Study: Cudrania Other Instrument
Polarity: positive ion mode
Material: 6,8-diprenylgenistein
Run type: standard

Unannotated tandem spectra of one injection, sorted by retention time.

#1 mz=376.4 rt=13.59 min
strong (>30%): 293.4 302.3
medium (5-30%): 209.1 275.3 292.5 358.4
weak (<5%): 210.1 219.2

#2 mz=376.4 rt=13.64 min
strong (>30%): 293.3 302.3
medium (5-30%): 209.1 275.3 292.3 358.4
weak (<5%): 210.1 219.2

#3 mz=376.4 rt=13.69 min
strong (>30%): 293.3 302.3
medium (5-30%): 209.1 275.3 292.4 358.4
weak (<5%): 210.2 219.1

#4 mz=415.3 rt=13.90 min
strong (>30%): 118.9 295.2
medium (5-30%): 126.9 133.0 247.1 259.2 277.1 279.2 397.5
weak (<5%): 116.9 144.9 151.0 251.2

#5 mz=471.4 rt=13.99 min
strong (>30%): 363.2 379.2
medium (5-30%): 307.2 311.2 437.2
weak (<5%): 395.3 419.3

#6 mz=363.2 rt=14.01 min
strong (>30%): 189.1
medium (5-30%): 243.1 279.2 289.2 295.2 307.3 335.3 345.2 363.3
weak (<5%): 147.0 171.0 175.1 207.1 251.3

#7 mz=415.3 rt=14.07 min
strong (>30%): 119.0 295.2
medium (5-30%): 127.0 133.0 247.1 259.2 277.2 397.3
weak (<5%): 146.9 151.1 177.1 187.2 327.5

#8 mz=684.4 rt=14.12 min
strong (>30%): 359.1 429.2
medium (5-30%): 341.2 355.3 358.4
weak (<5%): 269.1 285.1 299.1 325.2

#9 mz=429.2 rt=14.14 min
strong (>30%): 358.4 359.1
medium (5-30%): 341.2
weak (<5%): 343.2

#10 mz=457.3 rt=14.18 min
strong (>30%): 425.4 439.4
medium (5-30%): 351.3 383.3
weak (<5%): 369.2 407.4

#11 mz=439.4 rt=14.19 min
strong (>30%): 351.2 383.3 407.4

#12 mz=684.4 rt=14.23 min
strong (>30%): 359.0 429.2
medium (5-30%): 325.2 341.2 355.3 358.3
weak (<5%): 269.1 285.0 342.9 445.2

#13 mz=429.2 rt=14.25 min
strong (>30%): 358.9
medium (5-30%): 341.2 358.3
weak (<5%): 343.1

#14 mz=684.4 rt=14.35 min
strong (>30%): 359.1 429.3
medium (5-30%): 325.1 341.2 355.3 358.4
weak (<5%): 269.1 285.1 298.9

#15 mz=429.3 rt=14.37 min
strong (>30%): 358.9
medium (5-30%): 341.1 358.3
weak (<5%): 343.1

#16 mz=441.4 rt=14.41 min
strong (>30%): 351.2 385.3
medium (5-30%): 367.2 423.4
weak (<5%): 295.2

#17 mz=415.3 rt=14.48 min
strong (>30%): 119.0 295.2
medium (5-30%): 127.0 133.1 247.1 259.2 277.2 279.2 397.4
weak (<5%): 117.0 151.0 217.1 251.3

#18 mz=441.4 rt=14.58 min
strong (>30%): 423.4
medium (5-30%): 351.3 367.3

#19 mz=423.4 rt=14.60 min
strong (>30%): 351.2 367.3
medium (5-30%): 405.4
weak (<5%): 295.2 349.3

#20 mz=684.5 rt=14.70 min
strong (>30%): 358.9 429.3
medium (5-30%): 325.0 341.1 355.2
weak (<5%): 269.0 285.0 299.0 342.9 358.3

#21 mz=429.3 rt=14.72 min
strong (>30%): 359.1
medium (5-30%): 341.1 358.3
weak (<5%): 343.1

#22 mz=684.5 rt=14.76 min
strong (>30%): 359.1 429.3
medium (5-30%): 341.2 355.3 358.4
weak (<5%): 269.1 285.1 299.0 325.1

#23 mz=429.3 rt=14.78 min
strong (>30%): 359.1
medium (5-30%): 341.1 358.4
weak (<5%): 343.1

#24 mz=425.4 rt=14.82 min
strong (>30%): 351.2 369.3 407.3

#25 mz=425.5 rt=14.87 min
strong (>30%): 351.2 369.2 407.4
weak (<5%): 352.3 370.3

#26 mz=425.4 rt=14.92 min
strong (>30%): 351.2 369.3 407.3

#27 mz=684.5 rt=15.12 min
strong (>30%): 358.9 429.3
medium (5-30%): 325.1 341.1 355.2
weak (<5%): 269.0 285.0

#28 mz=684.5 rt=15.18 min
strong (>30%): 358.9 429.3
medium (5-30%): 341.1 355.3
weak (<5%): 269.1 285.0 299.0 325.2 342.9 445.3

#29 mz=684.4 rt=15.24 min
strong (>30%): 359.1 429.3
medium (5-30%): 325.1 341.2 355.3 358.5
weak (<5%): 269.1 343.0 445.3

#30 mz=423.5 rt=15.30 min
strong (>30%): 295.2 337.2 349.2 405.4
medium (5-30%): 296.2 323.3 331.2 350.2 351.2 363.3 364.3 367.2 377.4 406.4

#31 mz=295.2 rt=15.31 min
strong (>30%): 177.1 211.1 239.1 267.2 295.2
medium (5-30%): 109.0 118.9 120.9 165.1 183.1 195.0 249.1 277.2 278.2

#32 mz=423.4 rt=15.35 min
strong (>30%): 295.2 337.3 349.2 405.4
medium (5-30%): 296.1 323.3 331.2 338.3 350.2 351.3 363.3 367.3 377.4 406.5

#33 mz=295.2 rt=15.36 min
strong (>30%): 177.0 211.2 239.2 267.2
medium (5-30%): 118.9 120.9 165.0 183.1 195.0 240.1 249.1 268.1 277.2 295.2

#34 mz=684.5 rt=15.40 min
strong (>30%): 359.1 429.3
medium (5-30%): 325.1 341.1 355.2 358.5
weak (<5%): 269.0 285.1 342.9 445.3

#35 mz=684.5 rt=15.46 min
strong (>30%): 358.9 429.2
medium (5-30%): 325.2 341.2 355.2 358.3
weak (<5%): 269.1

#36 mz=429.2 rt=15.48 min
strong (>30%): 358.5 359.1
medium (5-30%): 341.2
weak (<5%): 343.1

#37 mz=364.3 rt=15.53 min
strong (>30%): 321.2 349.2
medium (5-30%): 189.1 202.2 308.3 309.3 335.2
weak (<5%): 345.3 346.3 347.3

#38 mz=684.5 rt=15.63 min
strong (>30%): 358.9 429.3
medium (5-30%): 325.1 341.1 355.3
weak (<5%): 269.1 285.0 298.9 343.0 445.3

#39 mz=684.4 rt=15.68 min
strong (>30%): 358.9 429.2
medium (5-30%): 325.1 341.2 355.2
weak (<5%): 269.1 285.1 358.1

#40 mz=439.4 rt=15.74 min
strong (>30%): 364.3 383.3
medium (5-30%): 363.5
weak (<5%): 407.3

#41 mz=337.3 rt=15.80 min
strong (>30%): 283.1 295.1 309.2 319.2
medium (5-30%): 267.2 281.2 284.2 296.2 308.3 310.3 320.2 322.2
weak (<5%): 271.2 291.3

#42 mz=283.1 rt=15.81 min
strong (>30%): 165.0 255.1 283.2
medium (5-30%): 120.9 183.1 199.1 227.1 237.1 256.2 265.2
weak (<5%): 171.0 181.1 200.0 228.0

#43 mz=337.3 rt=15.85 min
strong (>30%): 283.1 295.1 309.2 319.2
medium (5-30%): 267.2 281.2 284.1 296.2 308.2 310.3 320.3 322.2
weak (<5%): 271.2 323.2

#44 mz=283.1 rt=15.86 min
strong (>30%): 164.9 255.2 283.1
medium (5-30%): 118.8 120.9 171.2 183.2 199.0 227.1 228.1 237.1 239.1 256.2 265.2

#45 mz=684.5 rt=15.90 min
strong (>30%): 359.0 429.3
medium (5-30%): 325.2 341.1 355.2
weak (<5%): 269.1 285.1 343.0

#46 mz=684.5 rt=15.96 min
strong (>30%): 358.9 429.3
medium (5-30%): 325.2 341.1 355.2
weak (<5%): 269.1 285.1

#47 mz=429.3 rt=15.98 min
strong (>30%): 358.9
medium (5-30%): 341.2 358.3
weak (<5%): 343.0

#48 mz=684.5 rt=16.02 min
strong (>30%): 358.9 429.3
medium (5-30%): 325.2 341.2 355.2
weak (<5%): 269.0 285.1 298.9

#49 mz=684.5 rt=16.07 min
strong (>30%): 359.1 429.3
medium (5-30%): 341.2 355.2 358.4
weak (<5%): 269.1 325.2 342.9 445.1

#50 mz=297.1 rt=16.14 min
strong (>30%): 227.1 255.2 269.2 273.1 282.2
medium (5-30%): 165.0 199.0 213.1 241.2 254.2 256.2 274.2 297.3
weak (<5%): 283.3

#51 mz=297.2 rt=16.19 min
strong (>30%): 282.2
medium (5-30%): 135.0 165.0 213.1 227.1 241.2 254.1 255.2 269.2 273.2 297.2
weak (<5%): 133.0 279.2 283.1

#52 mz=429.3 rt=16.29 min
strong (>30%): 359.1
medium (5-30%): 341.2 358.5
weak (<5%): 343.2

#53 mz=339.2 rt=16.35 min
strong (>30%): 307.2
medium (5-30%): 279.1 308.2 324.1
weak (<5%): 280.1 309.3

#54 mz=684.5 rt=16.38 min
strong (>30%): 359.1 429.2
medium (5-30%): 325.2 341.2 355.2 358.4
weak (<5%): 269.0 285.1 342.9

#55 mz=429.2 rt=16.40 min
strong (>30%): 359.0
medium (5-30%): 341.2 358.3
weak (<5%): 343.1

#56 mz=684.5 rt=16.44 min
strong (>30%): 358.9 429.2
medium (5-30%): 341.2 355.2
weak (<5%): 269.1 285.1 325.1 342.9 445.2

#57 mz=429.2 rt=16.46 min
strong (>30%): 359.1
medium (5-30%): 341.2 358.5
weak (<5%): 343.1

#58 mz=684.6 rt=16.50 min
strong (>30%): 358.9 429.2
medium (5-30%): 341.1 355.3
weak (<5%): 269.1 325.1 342.9 445.3

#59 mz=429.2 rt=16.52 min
strong (>30%): 359.1
medium (5-30%): 341.2 358.4
weak (<5%): 343.2

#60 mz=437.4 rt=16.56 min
strong (>30%): 381.2
medium (5-30%): 323.2 379.2 382.3
